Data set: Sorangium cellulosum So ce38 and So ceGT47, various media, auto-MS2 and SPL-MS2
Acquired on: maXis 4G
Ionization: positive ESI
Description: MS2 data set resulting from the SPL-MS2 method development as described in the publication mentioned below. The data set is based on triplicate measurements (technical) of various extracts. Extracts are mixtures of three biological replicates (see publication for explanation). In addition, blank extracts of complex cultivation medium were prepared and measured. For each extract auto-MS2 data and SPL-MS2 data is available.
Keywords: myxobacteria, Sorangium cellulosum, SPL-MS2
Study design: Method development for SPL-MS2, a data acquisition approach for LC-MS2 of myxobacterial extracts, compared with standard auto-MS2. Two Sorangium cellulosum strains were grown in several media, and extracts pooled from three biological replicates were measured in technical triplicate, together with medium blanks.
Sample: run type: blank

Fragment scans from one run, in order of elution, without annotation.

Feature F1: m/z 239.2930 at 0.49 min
mz=152.0401 int=53
mz=164.0371 int=62
mz=191.0471 int=45
mz=192.0541 int=100
mz=221.0942 int=41
mz=237.0908 int=58

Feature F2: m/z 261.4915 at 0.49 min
mz=174.0202 int=73
mz=213.0198 int=57
mz=231.0279 int=89
mz=243.0655 int=100
mz=245.0680 int=61

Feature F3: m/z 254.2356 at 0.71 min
mz=166.1339 int=4
mz=167.1177 int=35
mz=168.1214 int=3
mz=193.0953 int=2
mz=194.1284 int=23
mz=195.1128 int=100
mz=196.1151 int=9
mz=220.1075 int=3
mz=237.1335 int=6

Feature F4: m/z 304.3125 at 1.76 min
mz=172.1131 int=4
mz=175.0853 int=9
mz=200.1063 int=15
mz=201.1114 int=4
mz=203.0819 int=2
mz=216.1530 int=4
mz=217.1335 int=47
mz=218.1376 int=8
mz=219.1402 int=3
mz=244.1443 int=6
mz=245.1284 int=100
mz=246.1313 int=19
mz=247.1326 int=3
mz=259.1551 int=2
mz=287.1493 int=5

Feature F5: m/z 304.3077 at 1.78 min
mz=172.1103 int=3
mz=175.0875 int=4
mz=199.1222 int=2
mz=200.1070 int=12
mz=201.1111 int=2
mz=203.0801 int=1
mz=216.1464 int=2
mz=217.1332 int=37
mz=218.1356 int=6
mz=242.1279 int=1
mz=244.1440 int=4
mz=245.0960 int=2
mz=245.1281 int=100
mz=246.1319 int=14
mz=259.1541 int=2
mz=262.1567 int=3
mz=270.1212 int=2
mz=287.1503 int=7
mz=288.1508 int=1

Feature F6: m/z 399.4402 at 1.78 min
mz=158.0926 int=18
mz=175.1189 int=37
mz=197.1281 int=100
mz=225.1204 int=11
mz=271.1761 int=23
mz=311.2082 int=12
mz=357.2108 int=23
mz=382.2121 int=13

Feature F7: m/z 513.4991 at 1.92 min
mz=171.1133 int=48
mz=175.1185 int=76
mz=267.1330 int=43
mz=271.1755 int=65
mz=294.1443 int=82
mz=396.1867 int=36
mz=399.2331 int=45
mz=496.2484 int=100

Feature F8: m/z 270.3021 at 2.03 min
mz=183.1495 int=34
mz=211.1435 int=100
mz=212.1459 int=9
mz=253.1656 int=5

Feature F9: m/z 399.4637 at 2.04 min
mz=158.0911 int=24
mz=175.1188 int=49
mz=197.1285 int=100
mz=225.1238 int=32
mz=253.1641 int=13
mz=271.1759 int=34
mz=339.2027 int=16
mz=357.2123 int=30
mz=382.2112 int=26

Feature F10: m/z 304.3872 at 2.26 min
mz=172.1136 int=11
mz=175.0858 int=7
mz=199.1214 int=5
mz=200.1044 int=7
mz=217.1338 int=28
mz=218.1391 int=9
mz=245.1283 int=100
mz=246.1326 int=18
mz=270.1230 int=8

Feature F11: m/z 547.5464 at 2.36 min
mz=209.0923 int=17
mz=222.1941 int=5
mz=226.1171 int=10
mz=240.1451 int=44
mz=251.1126 int=41
mz=252.1166 int=11
mz=263.1026 int=8
mz=268.1399 int=84
mz=269.1404 int=13
mz=280.1281 int=29
mz=281.1328 int=6
mz=286.1495 int=28
mz=287.1530 int=7
mz=305.1692 int=6
mz=355.1765 int=6
mz=370.1858 int=14
mz=387.2135 int=21
mz=388.2140 int=6
mz=398.1796 int=23
mz=399.1853 int=6
mz=415.2076 int=13
mz=433.2182 int=59
mz=434.2202 int=11
mz=458.2491 int=43
mz=459.2525 int=10
mz=487.2276 int=6
mz=530.2341 int=100
mz=531.2364 int=36

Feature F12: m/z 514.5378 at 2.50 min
mz=167.0802 int=14
mz=175.1186 int=6
mz=210.1236 int=4
mz=212.1389 int=8
mz=215.0836 int=5
mz=216.0896 int=4
mz=230.1486 int=10
mz=243.0797 int=3
mz=244.1291 int=9
mz=245.1118 int=4
mz=245.1318 int=5
mz=255.1445 int=100
mz=256.1233 int=5
mz=256.1471 int=13
mz=272.1690 int=16
mz=273.1731 int=3
mz=340.1313 int=3
mz=472.2196 int=7
mz=473.2266 int=3

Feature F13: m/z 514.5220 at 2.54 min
mz=158.0921 int=5
mz=167.0816 int=9
mz=168.0846 int=5
mz=175.1209 int=10
mz=212.1391 int=4
mz=215.0822 int=7
mz=230.1481 int=8
mz=244.1285 int=4
mz=255.1447 int=100
mz=256.1485 int=13
mz=272.1710 int=12
mz=472.2222 int=5

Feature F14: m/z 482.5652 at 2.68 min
mz=173.0912 int=12
mz=185.1635 int=5
mz=187.1079 int=5
mz=195.1123 int=3
mz=213.1596 int=4
mz=270.1145 int=3
mz=270.1443 int=100
mz=271.1472 int=15
mz=284.1606 int=8
mz=310.2130 int=4

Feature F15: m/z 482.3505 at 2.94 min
mz=173.0930 int=15
mz=174.0951 int=9
mz=185.1648 int=8
mz=195.1115 int=6
mz=213.1597 int=5
mz=270.1445 int=100
mz=271.1479 int=11
mz=274.1369 int=5

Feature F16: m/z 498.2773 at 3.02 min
mz=175.1189 int=55
mz=176.1230 int=6
mz=197.1281 int=59
mz=198.1314 int=9
mz=212.1402 int=9
mz=214.1511 int=8
mz=225.1231 int=13
mz=226.1236 int=9
mz=232.1689 int=7
mz=255.1437 int=44
mz=255.1756 int=8
mz=256.1497 int=9
mz=257.1610 int=100
mz=258.1631 int=25
mz=271.1768 int=17
mz=272.1711 int=7
mz=274.1861 int=15
mz=296.1974 int=8
mz=297.1988 int=6
mz=324.1938 int=19
mz=370.2407 int=9
mz=456.2789 int=12
mz=496.2861 int=76

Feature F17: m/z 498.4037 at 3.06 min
mz=175.1190 int=61
mz=176.1227 int=30
mz=197.1285 int=58
mz=212.1381 int=21
mz=214.1559 int=25
mz=255.1461 int=19
mz=257.1601 int=100
mz=258.1640 int=23
mz=274.1880 int=35
mz=324.1917 int=26
mz=456.2801 int=19
mz=480.2886 int=20
mz=496.2855 int=70

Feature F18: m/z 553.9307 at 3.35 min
mz=169.1357 int=6
mz=197.1279 int=40
mz=211.1430 int=7
mz=227.1004 int=9
mz=244.1290 int=100
mz=245.1331 int=23
mz=270.1435 int=9
mz=310.2139 int=6
mz=311.2159 int=7
mz=325.1619 int=5
mz=357.2114 int=7
mz=442.2364 int=6

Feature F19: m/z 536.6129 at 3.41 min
mz=243.1339 int=11
mz=249.1597 int=100
mz=250.1625 int=22
mz=260.1606 int=54
mz=261.1638 int=7
mz=270.1421 int=14
mz=277.1544 int=57
mz=278.1579 int=14
mz=390.2346 int=4
mz=405.2082 int=4
mz=423.2215 int=6
mz=424.2253 int=8

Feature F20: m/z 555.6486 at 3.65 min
mz=185.1645 int=5
mz=197.1297 int=4
mz=213.1597 int=27
mz=214.1626 int=5
mz=227.1030 int=4
mz=244.1289 int=100
mz=245.1316 int=16
mz=246.1333 int=3
mz=266.1892 int=4
mz=270.1448 int=4
mz=312.2351 int=4
mz=329.1809 int=13
mz=343.1972 int=13
mz=344.1987 int=6
mz=409.1796 int=4

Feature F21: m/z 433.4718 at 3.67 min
mz=173.0921 int=100
mz=174.0969 int=5
mz=217.1339 int=7
mz=233.1638 int=38
mz=234.1676 int=4
mz=261.1584 int=5
mz=320.1616 int=16

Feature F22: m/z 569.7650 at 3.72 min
mz=175.1182 int=11
mz=230.1510 int=11
mz=255.1447 int=100
mz=256.1472 int=20
mz=270.1209 int=22
mz=272.1705 int=10
mz=327.1641 int=10
mz=527.2576 int=8
mz=528.2576 int=7

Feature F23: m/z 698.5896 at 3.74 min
mz=158.0912 int=4
mz=187.0861 int=4
mz=212.1399 int=9
mz=230.1502 int=5
mz=237.1334 int=3
mz=241.0822 int=4
mz=255.1444 int=100
mz=256.1460 int=11
mz=257.1489 int=4
mz=272.1718 int=23
mz=273.1714 int=4
mz=325.2169 int=5
mz=341.2127 int=4
mz=357.1617 int=3
mz=415.2908 int=5
mz=424.1953 int=4
mz=428.1580 int=3
mz=438.2674 int=4
mz=441.2230 int=8
mz=451.2914 int=4
mz=458.2471 int=19
mz=459.2508 int=6
mz=463.2879 int=3
mz=481.3007 int=4
mz=499.3116 int=6
mz=593.3075 int=3
mz=656.2993 int=5
mz=696.3710 int=4

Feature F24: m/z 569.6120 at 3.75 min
mz=161.0953 int=8
mz=175.1191 int=6
mz=183.1498 int=7
mz=211.1491 int=7
mz=212.1389 int=9
mz=230.1114 int=7
mz=230.1508 int=8
mz=240.1340 int=7
mz=255.1445 int=100
mz=261.1437 int=9
mz=270.1230 int=15
mz=270.1458 int=15
mz=272.1704 int=22
mz=280.1093 int=7
mz=286.1108 int=8
mz=306.1196 int=8
mz=328.2238 int=14
mz=416.2499 int=9
mz=527.2579 int=9
mz=567.3444 int=7

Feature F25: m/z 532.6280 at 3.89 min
mz=166.0855 int=7
mz=181.0992 int=9
mz=209.0900 int=19
mz=215.1372 int=7
mz=219.1485 int=7
mz=223.1190 int=10
mz=226.1182 int=13
mz=227.1195 int=5
mz=240.1467 int=20
mz=241.1488 int=11
mz=251.1129 int=49
mz=252.1191 int=8
mz=257.1611 int=6
mz=265.1537 int=31
mz=266.1578 int=5
mz=268.1396 int=100
mz=269.1425 int=12
mz=270.1476 int=6
mz=280.1657 int=8
mz=286.1502 int=30
mz=322.1864 int=17
mz=339.2141 int=23
mz=350.1827 int=14
mz=360.1883 int=5
mz=367.2092 int=10
mz=385.2185 int=65
mz=386.2193 int=12
mz=404.2219 int=5

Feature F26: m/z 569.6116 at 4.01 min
mz=199.1796 int=17
mz=227.1020 int=7
mz=227.1759 int=27
mz=228.1774 int=5
mz=244.1286 int=100
mz=245.1333 int=12
mz=246.1412 int=6
mz=272.1521 int=6
mz=343.1948 int=13
mz=344.2006 int=5

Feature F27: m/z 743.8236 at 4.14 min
mz=237.1341 int=100
mz=238.1342 int=54
mz=336.2029 int=70
mz=462.2082 int=52
mz=463.2089 int=40
mz=479.2350 int=77
mz=497.2270 int=52
mz=518.3059 int=38
mz=578.3062 int=37
mz=596.3050 int=49
mz=597.3157 int=58

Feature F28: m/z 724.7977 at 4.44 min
mz=209.0902 int=23
mz=217.1329 int=49
mz=226.1143 int=23
mz=226.1534 int=28
mz=245.1255 int=70
mz=263.1020 int=23
mz=263.1335 int=21
mz=291.7302 int=27
mz=348.1656 int=54
mz=356.2079 int=21
mz=360.1915 int=37
mz=365.1906 int=100
mz=366.1963 int=40
mz=445.2169 int=93
mz=487.2269 int=25
mz=516.2920 int=27
mz=539.2606 int=27
mz=564.2879 int=29
mz=565.2905 int=23
mz=567.2910 int=21
mz=581.3173 int=41
mz=609.3096 int=20
mz=627.3212 int=29
mz=628.3253 int=25

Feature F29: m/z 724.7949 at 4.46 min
mz=187.1440 int=31
mz=209.0931 int=35
mz=245.1267 int=46
mz=348.1660 int=76
mz=356.2054 int=26
mz=360.1960 int=41
mz=365.1929 int=100
mz=445.2167 int=41
mz=516.2900 int=24
mz=564.2905 int=55
mz=581.3188 int=22
mz=609.3103 int=27
mz=627.3218 int=50
mz=628.3256 int=26
mz=722.6577 int=29

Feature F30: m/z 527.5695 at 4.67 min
mz=166.0623 int=3
mz=176.0838 int=4
mz=197.1300 int=2
mz=221.1034 int=45
mz=222.1073 int=5
mz=249.0980 int=100
mz=250.1002 int=11
mz=251.1066 int=2
mz=257.1392 int=3
mz=279.1686 int=8
mz=283.0985 int=2
mz=313.1268 int=4
mz=314.1208 int=2
mz=315.1721 int=2
mz=368.1715 int=7
mz=396.1650 int=16
mz=397.1680 int=4
mz=414.1776 int=4

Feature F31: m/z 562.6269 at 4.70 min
mz=187.1074 int=100
mz=188.1110 int=13
mz=201.1247 int=10
mz=217.1334 int=12
mz=229.1179 int=44
mz=230.1225 int=8
mz=235.1089 int=6
mz=245.0897 int=10
mz=245.1304 int=17
mz=247.1066 int=8
mz=314.1537 int=5
mz=330.1777 int=12
mz=334.1754 int=46
mz=335.1776 int=11
mz=376.1882 int=12

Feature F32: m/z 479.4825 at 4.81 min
mz=189.1031 int=4
mz=217.1548 int=26
mz=218.0840 int=4
mz=219.1490 int=4
mz=235.1069 int=100
mz=236.1106 int=12
mz=247.1428 int=5
mz=249.1222 int=5
mz=261.1594 int=8
mz=263.1021 int=56
mz=264.1050 int=8
mz=289.1488 int=5
mz=363.1678 int=6

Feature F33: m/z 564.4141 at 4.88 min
mz=169.1344 int=9
mz=170.1361 int=5
mz=173.0940 int=6
mz=197.1284 int=37
mz=198.1311 int=5
mz=205.0977 int=23
mz=206.1019 int=6
mz=233.1274 int=100
mz=234.1337 int=14
mz=261.1230 int=71
mz=262.1267 int=11
mz=279.1313 int=6
mz=323.1440 int=6
mz=360.1920 int=19
mz=361.1971 int=8
mz=368.1592 int=64
mz=369.1625 int=15
mz=378.1983 int=6
mz=465.2115 int=65
mz=466.2153 int=18
mz=467.2182 int=6
mz=474.2216 int=6

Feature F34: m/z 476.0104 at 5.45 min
mz=217.1331 int=7
mz=219.1492 int=18
mz=220.1531 int=4
mz=229.1546 int=100
mz=230.1572 int=13
mz=245.1302 int=5

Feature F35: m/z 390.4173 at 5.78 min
mz=186.0918 int=17
mz=203.1184 int=7
mz=231.1127 int=100
mz=232.1160 int=13
mz=233.1172 int=4
mz=259.1088 int=8
mz=279.1713 int=17

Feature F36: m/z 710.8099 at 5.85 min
mz=172.1108 int=9
mz=183.1493 int=10
mz=211.1460 int=11
mz=219.1358 int=4
mz=225.1238 int=7
mz=240.1700 int=11
mz=268.1668 int=13
mz=339.2380 int=5
mz=350.2091 int=5
mz=351.2043 int=36
mz=352.2043 int=5
mz=367.2313 int=10
mz=379.1965 int=76
mz=380.2000 int=16
mz=429.2715 int=11
mz=446.2730 int=8
mz=464.2854 int=100
mz=465.2897 int=23
mz=466.2926 int=7
mz=492.2795 int=71
mz=493.2830 int=27
mz=563.3527 int=16
mz=564.3525 int=8
mz=591.3500 int=17
mz=592.3517 int=16
mz=692.3907 int=6

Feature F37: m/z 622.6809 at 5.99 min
mz=201.1233 int=69
mz=202.1272 int=11
mz=211.1814 int=9
mz=229.1181 int=82
mz=230.1202 int=14
mz=272.1581 int=12
mz=279.1721 int=13
mz=326.1350 int=6
mz=344.1445 int=100
mz=345.1473 int=19
mz=355.9441 int=6
mz=376.1862 int=5
mz=429.2348 int=6
mz=457.2274 int=6

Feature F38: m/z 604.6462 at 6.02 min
mz=201.1241 int=5
mz=219.1482 int=8
mz=227.0658 int=13
mz=233.1652 int=6
mz=265.1540 int=100
mz=266.1566 int=16
mz=294.1466 int=5
mz=312.1543 int=31
mz=313.1580 int=6
mz=340.1494 int=23
mz=341.1510 int=8
mz=342.1527 int=4
mz=459.2237 int=6
mz=487.2186 int=5
mz=488.2201 int=5

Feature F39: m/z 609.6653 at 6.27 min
mz=155.0818 int=13
mz=183.0783 int=4
mz=183.1490 int=26
mz=197.1282 int=13
mz=211.1443 int=17
mz=225.1234 int=10
mz=231.1687 int=9
mz=240.1708 int=26
mz=241.1755 int=4
mz=254.1502 int=5
mz=268.1648 int=32
mz=269.1696 int=6
mz=286.1766 int=5
mz=328.2232 int=50
mz=329.2261 int=11
mz=339.2375 int=4
mz=351.2020 int=65
mz=352.2044 int=16
mz=367.2317 int=8
mz=379.1968 int=87
mz=380.1991 int=26
mz=385.2436 int=30
mz=386.2457 int=9
mz=446.2715 int=8
mz=464.2852 int=100
mz=465.2886 int=24
mz=492.2797 int=25
mz=493.2834 int=11

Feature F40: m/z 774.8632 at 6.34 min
mz=187.1080 int=13
mz=201.1229 int=3
mz=217.1341 int=3
mz=219.1478 int=10
mz=229.1175 int=30
mz=230.1241 int=9
mz=247.1453 int=14
mz=261.1579 int=3
mz=300.1884 int=11
mz=301.1911 int=3
mz=331.1635 int=5
mz=340.0587 int=3
mz=360.2275 int=8
mz=376.1864 int=100
mz=377.1891 int=23
mz=378.1950 int=5
mz=447.2593 int=6
mz=475.2532 int=63
mz=476.2571 int=18
mz=477.2603 int=5
mz=560.3416 int=3
mz=588.3378 int=13
mz=589.3395 int=7

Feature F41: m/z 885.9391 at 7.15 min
mz=187.1081 int=29
mz=188.1052 int=5
mz=211.1460 int=5
mz=219.1505 int=4
mz=247.1441 int=6
mz=300.1913 int=13
mz=301.1938 int=5
mz=312.1545 int=7
mz=340.1498 int=17
mz=341.1514 int=5
mz=459.2213 int=18
mz=460.2251 int=8
mz=487.2174 int=88
mz=488.2209 int=22
mz=489.2231 int=5
mz=558.2902 int=28
mz=559.2939 int=9
mz=586.2857 int=100
mz=587.2883 int=23
mz=588.2952 int=5
mz=671.3748 int=4
mz=699.3688 int=15
mz=700.3707 int=9

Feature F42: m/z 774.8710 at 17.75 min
mz=153.1294 int=5
mz=252.2310 int=11
mz=270.2423 int=100
mz=271.2454 int=20
mz=288.2538 int=25
mz=289.2519 int=9
mz=440.3729 int=10
mz=458.3854 int=10
mz=628.5116 int=8
